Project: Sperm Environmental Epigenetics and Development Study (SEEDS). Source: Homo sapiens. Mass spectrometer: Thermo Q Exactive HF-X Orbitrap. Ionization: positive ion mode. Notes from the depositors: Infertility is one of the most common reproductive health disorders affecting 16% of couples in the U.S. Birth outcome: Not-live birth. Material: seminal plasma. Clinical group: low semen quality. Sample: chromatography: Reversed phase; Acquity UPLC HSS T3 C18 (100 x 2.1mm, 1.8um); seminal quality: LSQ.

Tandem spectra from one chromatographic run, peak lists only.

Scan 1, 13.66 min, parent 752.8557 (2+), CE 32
STRONG (above 25% of base peak): 598.8893,439.9113,599.8892
WEAK (below 25%): 612.8675,711.8317,1011.0839,302.7989,584.8950,216.0329,382.7046,385.5622,195.9716,208.8833,440.9131,194.8638

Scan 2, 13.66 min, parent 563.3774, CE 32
STRONG (above 25% of base peak): 563.3777
WEAK (below 25%): 80.9478,542.4495,109.0895,79.8955

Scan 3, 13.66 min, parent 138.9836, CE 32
STRONG (above 25% of base peak): 53.7256,97.8673,123.0738,58.1422

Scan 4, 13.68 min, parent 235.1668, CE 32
STRONG (above 25% of base peak): 206.9276,84.9600,189.0436,207.0542,140.8953,106.9638,179.1067,57.0701,188.9161,158.9054,145.0183,203.0556,80.9481,98.9755,224.9366,163.0297,149.0238,220.9056,176.9171
WEAK (below 25%): 138.9103,175.1490,104.9477

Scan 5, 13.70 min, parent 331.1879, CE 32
STRONG (above 25% of base peak): 98.9848
WEAK (below 25%): 317.1278,84.9601,296.9532,80.9473,176.9886,174.9889

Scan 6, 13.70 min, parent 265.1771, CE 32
STRONG (above 25% of base peak): 265.1776
WEAK (below 25%): 220.9963,227.9525,202.9855,84.9594,251.0051,232.9962,57.0702,146.9742,208.8829,237.9082,72.9370,236.9544,96.9374,190.9871,220.9477,176.9009,209.1169,224.8787,118.9432,172.9771,232.9346,80.9482,121.1003

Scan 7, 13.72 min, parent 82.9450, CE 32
STRONG (above 25% of base peak): 55.0547,56.0497,82.9451

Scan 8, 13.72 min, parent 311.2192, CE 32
STRONG (above 25% of base peak): 311.2197
WEAK (below 25%): 294.0503,84.9599,80.9479,296.9149,218.8674,185.0434,220.8854,186.0491,293.2113

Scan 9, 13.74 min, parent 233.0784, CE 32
STRONG (above 25% of base peak): 201.0450,173.0487,155.0384
WEAK (below 25%): 219.0280,84.9598,191.0590,205.0108,100.9912,99.0805,219.0606,233.0786,189.0163,183.0336,56.9651,187.0016,171.0079,175.0023,156.9906,127.0070,187.0659,115.0068,145.0176

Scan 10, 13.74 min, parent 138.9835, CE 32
STRONG (above 25% of base peak): 54.9021,73.7356,109.9490,50.7770,51.0583

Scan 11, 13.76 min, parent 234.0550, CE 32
STRONG (above 25% of base peak): 202.0477,145.0500,174.0524,220.0333,55.9346
WEAK (below 25%): 72.9373,90.9478,105.0336,165.9907,156.0420,84.9598,142.9793,128.9633,99.0449,158.9743,102.9481,173.0477,100.9906,206.9288,71.9296,132.9599,136.9543,134.9724,89.9398,105.9336

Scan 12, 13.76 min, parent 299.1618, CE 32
STRONG (above 25% of base peak): 299.1592
WEAK (below 25%): 129.0546,285.0278,255.8610,253.8485,84.9596,254.8535,285.1363,283.0465,281.0487,272.8586,74.9313,197.1912,201.0475

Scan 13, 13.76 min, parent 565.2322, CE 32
STRONG (above 25% of base peak): 491.1925,126.9708,59.9700,88.9105,349.1210,57.0893

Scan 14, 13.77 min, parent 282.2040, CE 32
STRONG (above 25% of base peak): 250.1782
WEAK (below 25%): 84.9601,253.8854,80.9479,235.9939,257.0573,69.0145

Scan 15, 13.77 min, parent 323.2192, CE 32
STRONG (above 25% of base peak): 208.8832,308.9348,218.8672,190.8729,207.1354,72.9372,206.8679
WEAK (below 25%): 220.8834,277.0952,224.8763,84.9377,236.8800,202.8704,102.9486,248.8749,290.9301,234.8591,80.9477,194.9991,226.8958,219.8727,90.9481,191.8796,176.9925,209.8890,291.1920,216.8900,258.8619

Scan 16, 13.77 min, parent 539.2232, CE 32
STRONG (above 25% of base peak): 363.1966,221.0014,80.9480,227.0744,64.0317,188.1168

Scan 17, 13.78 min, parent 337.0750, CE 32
STRONG (above 25% of base peak): 337.0760
WEAK (below 25%): 218.8677,202.8746,220.8825,291.1088,308.9710,127.0368,290.9606,308.9025,208.8848,304.9458,139.0734,201.8662,230.8684,258.8636,322.9120,295.0879,190.8735,216.8899,219.8735,272.9570,80.9480,132.9962,184.8636

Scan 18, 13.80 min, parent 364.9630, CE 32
STRONG (above 25% of base peak): 336.9330,218.8665,332.1194,351.1134,346.2446,202.8749,328.2370,233.1891,220.8820,333.1189
WEAK (below 25%): 80.9484,317.0721,309.0639,318.9269,318.0756,214.1319,303.0501,288.1257,122.9527

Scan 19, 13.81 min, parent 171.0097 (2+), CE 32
STRONG (above 25% of base peak): 157.0180,110.9568,108.9413,74.9311
WEAK (below 25%): 89.0710,95.9334,156.9624,106.9572,72.0444,124.9699,78.9306,96.9409,126.9519,92.9461,128.9866,158.0174,124.9362,138.9521,114.9706,62.9358,142.9468,136.9361,155.0015,139.0069,79.9378,143.0027,97.9488,83.0854

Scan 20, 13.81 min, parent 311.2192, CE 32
STRONG (above 25% of base peak): 80.9480,84.9600,296.9124,218.8695,208.8837,294.0530,146.9755,176.9856,143.9479,91.0559,59.9632

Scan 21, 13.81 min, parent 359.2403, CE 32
STRONG (above 25% of base peak): 359.2397
WEAK (below 25%): 188.9360,312.9034,349.4160,313.2007

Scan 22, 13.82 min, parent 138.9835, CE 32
STRONG (above 25% of base peak): 60.8556

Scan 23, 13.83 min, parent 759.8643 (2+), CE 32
STRONG (above 25% of base peak): 598.8914,439.9165,757.8672,599.8931
WEAK (below 25%): 596.9043,405.8734,435.9181,453.9263,600.8898,612.8928,759.8623,584.8998,597.8873,397.9014,538.8705,440.9208,920.8687,423.8874,291.8051,406.8803,303.8056,307.8031,536.8504,594.9040,755.8729,585.9000,437.9213,377.8814

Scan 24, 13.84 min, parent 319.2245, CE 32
STRONG (above 25% of base peak): 220.8840,218.8679,202.8736,304.9397,305.1401
WEAK (below 25%): 201.8644,219.8738,287.1324,203.8781,84.9598,84.9377,67.9352,221.8861,234.8993,102.9482,51.9402,230.8691,216.8891,126.9254,80.9474,56.9650,204.8752,217.8591,55.0706

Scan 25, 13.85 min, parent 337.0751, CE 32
STRONG (above 25% of base peak): 337.0748
WEAK (below 25%): 218.8684,202.8731,220.8837,308.9712,308.9019,290.9619,258.8620,208.8852,84.9598,201.8643,322.9265,127.0365,230.8677,80.9471,234.8992,200.8589,139.0727,67.9348,190.8762,219.8765

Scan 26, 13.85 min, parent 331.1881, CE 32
STRONG (above 25% of base peak): 98.9843,317.1525,299.1649
WEAK (below 25%): 84.9598,176.9887,74.9327,57.0701,90.0489,61.0396,53.9281

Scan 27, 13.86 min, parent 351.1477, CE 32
STRONG (above 25% of base peak): 337.1320,84.9598,322.9576
WEAK (below 25%): 218.8680,304.9455,220.8836,202.8733,319.1225,274.9832,272.9821,336.9372,201.8662,258.8628,102.9704,319.2132,230.8729,203.8782,139.0137,184.8669,240.8384,67.9353

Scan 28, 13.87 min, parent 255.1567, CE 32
STRONG (above 25% of base peak): 84.9598,222.9954,213.0103,240.9979,208.9787,195.0002
WEAK (below 25%): 226.9827,164.9883,196.9580,139.0732,190.9695,146.9791,183.0007,80.9479,196.9198,227.0272,240.9372,168.9252,231.0209,102.9705,166.9463,214.9288,203.9380,176.9915,225.0452,186.9360,195.1029,223.0559

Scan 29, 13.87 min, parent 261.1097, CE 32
STRONG (above 25% of base peak): 135.0135,247.0479,153.0247,214.9639,201.0466,84.9607,133.0173,186.9304,218.8686,233.1083,214.9214
WEAK (below 25%): 204.9389,215.0969,168.9259,200.9550,220.8837,169.9262,219.8716,232.8789,84.9371,173.0462,169.8698

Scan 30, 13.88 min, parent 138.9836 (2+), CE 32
STRONG (above 25% of base peak): 211.1347,214.4083,112.5407,123.8417,165.5106

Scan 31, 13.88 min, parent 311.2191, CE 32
STRONG (above 25% of base peak): 311.2190
WEAK (below 25%): 84.9596,80.9478,225.0431,296.9153,218.8680,293.2099,265.0147,72.9368,82.9443

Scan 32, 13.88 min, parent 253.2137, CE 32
STRONG (above 25% of base peak): 253.2157
WEAK (below 25%): 197.1171,84.9595,98.9845,141.0540,175.0068,57.0703,179.1082,163.0064,238.9452,221.1552,206.9261,80.9480,221.0112,193.0154,82.9446

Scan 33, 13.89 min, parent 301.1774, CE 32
STRONG (above 25% of base peak): 301.1816
WEAK (below 25%): 283.2825,175.0439,282.2804,193.0553,173.0482,155.0373,255.1248,287.0392,269.0323,84.9603,254.8432,253.8649,287.8687,56.0498,272.9682,253.2704,240.2359,93.0684,191.0587,98.0698

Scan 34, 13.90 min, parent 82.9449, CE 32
STRONG (above 25% of base peak): 55.0546,56.0498

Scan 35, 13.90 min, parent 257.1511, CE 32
STRONG (above 25% of base peak): 257.1488,242.9309,84.9600,80.9481,210.9418
WEAK (below 25%): 197.9575,196.9586,197.0106,200.9250,224.9158,228.9262,214.9347,204.9406,216.9140,166.9486,186.9338,192.9409,215.0148,82.9451,81.0694,57.0701,242.9919

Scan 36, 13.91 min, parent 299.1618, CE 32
STRONG (above 25% of base peak): 299.1598
WEAK (below 25%): 285.0260,255.8605,253.8476,270.8165,84.9598,283.0498,272.8592,227.8808,143.1374,241.1508,116.0158

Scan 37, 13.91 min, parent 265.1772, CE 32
STRONG (above 25% of base peak): 220.9939,84.9600,227.9541,202.9847,232.9963,146.9754,251.0067,96.9380,236.9570,237.9105,72.9380,208.8840,250.9016,206.8692,190.9857,224.8775,176.9022,234.9593,241.8606,80.9481
WEAK (below 25%): 102.9493,114.9482,220.8920,203.8835,113.9793,88.9150,65.9433

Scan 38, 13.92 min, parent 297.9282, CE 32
STRONG (above 25% of base peak): 253.8655,283.9154,283.0312
WEAK (below 25%): 284.0304,281.0542,271.8777,282.0511,203.8639,57.9353,73.0472,84.9595,182.8909,266.9986,107.0867,251.9783,109.1017,265.0196,180.9261,197.8791,72.9459

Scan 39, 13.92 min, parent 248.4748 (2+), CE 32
STRONG (above 25% of base peak): 220.9065,202.8954,202.9843,188.9689,170.9575,99.0801,220.9944
WEAK (below 25%): 80.9481,216.0159,159.0659,156.8912,184.8861,152.9476,84.9599,58.9611,174.9015,139.0736,206.9789,185.9990,234.9199,189.0195,227.4519,90.9877,236.4554,192.9111,90.9481,217.0196,128.9650

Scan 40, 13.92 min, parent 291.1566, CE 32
STRONG (above 25% of base peak): 249.1852,218.8687,220.8851
WEAK (below 25%): 276.9467,176.0812,259.1145,219.8741,248.9486,262.8255,84.9596,202.8741,102.9477,208.8842,190.8729,201.8687,84.9379,262.9283,203.8754,174.8752,149.9637

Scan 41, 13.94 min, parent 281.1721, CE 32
STRONG (above 25% of base peak): 281.1708
WEAK (below 25%): 165.0916,84.9602,219.1736,208.8847,57.0703,180.8885,80.9477,226.8918,99.0451,95.0866,238.8932,100.9533

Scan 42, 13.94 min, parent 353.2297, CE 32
STRONG (above 25% of base peak): 353.2325
WEAK (below 25%): 80.9481,351.3224,266.9853,91.8726,303.0825,82.9457

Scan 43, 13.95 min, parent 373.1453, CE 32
STRONG (above 25% of base peak): 345.1135,363.1209
WEAK (below 25%): 327.1010,271.0442,359.1261,327.1858,309.0937,80.9479,143.0025,67.9988

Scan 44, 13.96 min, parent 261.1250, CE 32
STRONG (above 25% of base peak): 261.1288
WEAK (below 25%): 135.0134,153.0238,84.9598,233.1079,201.0447,220.8778,247.0498,169.9252,204.9389,205.0843,214.9673,133.0179,215.1010,228.9361,214.8712,232.8803,56.9652,214.9213,186.9298,232.9264

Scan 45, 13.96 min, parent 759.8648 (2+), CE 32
STRONG (above 25% of base peak): 598.8910,439.9160,599.8932
WEAK (below 25%): 757.8646,596.9000,405.8743,453.9273,435.9196,584.9010,600.8892,612.8944,291.8056,397.9022,920.8373,437.9234,597.8936,759.8661,538.8746,307.8024,921.8322,761.8505,331.8031,440.9141,279.8050,297.8147,303.8043,585.9018,467.9159

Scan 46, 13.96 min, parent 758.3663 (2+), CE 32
STRONG (above 25% of base peak): 598.8920,439.9154,599.8915,596.8976
WEAK (below 25%): 437.9225,917.8403,755.8795,405.8706,584.9057,453.9281,435.9221,600.8879,612.8931,916.8398,597.8978,918.8384,594.8979,291.8058,307.8027,303.8083,397.9062,613.8983,538.8698,440.9204,582.8964,756.8595,374.7244,771.8513

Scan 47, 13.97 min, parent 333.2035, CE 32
STRONG (above 25% of base peak): 218.8685,277.1060,248.1016,119.0849,202.8728,220.8835
WEAK (below 25%): 84.9599,91.0544,258.8815,265.0178,229.7910,84.1116

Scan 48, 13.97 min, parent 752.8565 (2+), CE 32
STRONG (above 25% of base peak): 598.8925,439.9166,599.8888
WEAK (below 25%): 440.9108,405.8798,757.8730,552.8567,302.7935,711.8077,129.6543,437.9152,453.9248,1460.0304,260.5093,293.3951

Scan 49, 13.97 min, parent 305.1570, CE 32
STRONG (above 25% of base peak): 305.1604,220.8844,218.8681,202.8734
WEAK (below 25%): 201.8649,290.9618,219.8734,67.9352,203.8797,234.9004,276.8537,51.9405,242.9075,258.8438,230.8685,221.8835,216.8881,84.9590,84.9373,217.8588,232.8851,102.9496,185.8709,131.9526,184.8691,83.9307

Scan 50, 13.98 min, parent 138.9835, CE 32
STRONG (above 25% of base peak): 113.9620,72.9365,67.3845,52.7696,57.0846

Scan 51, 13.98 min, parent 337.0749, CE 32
STRONG (above 25% of base peak): 337.0745
WEAK (below 25%): 218.8680,220.8845,202.8752,290.9606,308.9700,308.9015,201.8648,258.8594,300.1987,208.8831,318.2135,190.8737,322.9294,219.8767,242.9055,67.9351,139.0734,80.9471,304.9396,72.9373,232.8820,200.8571,234.8999,178.8904
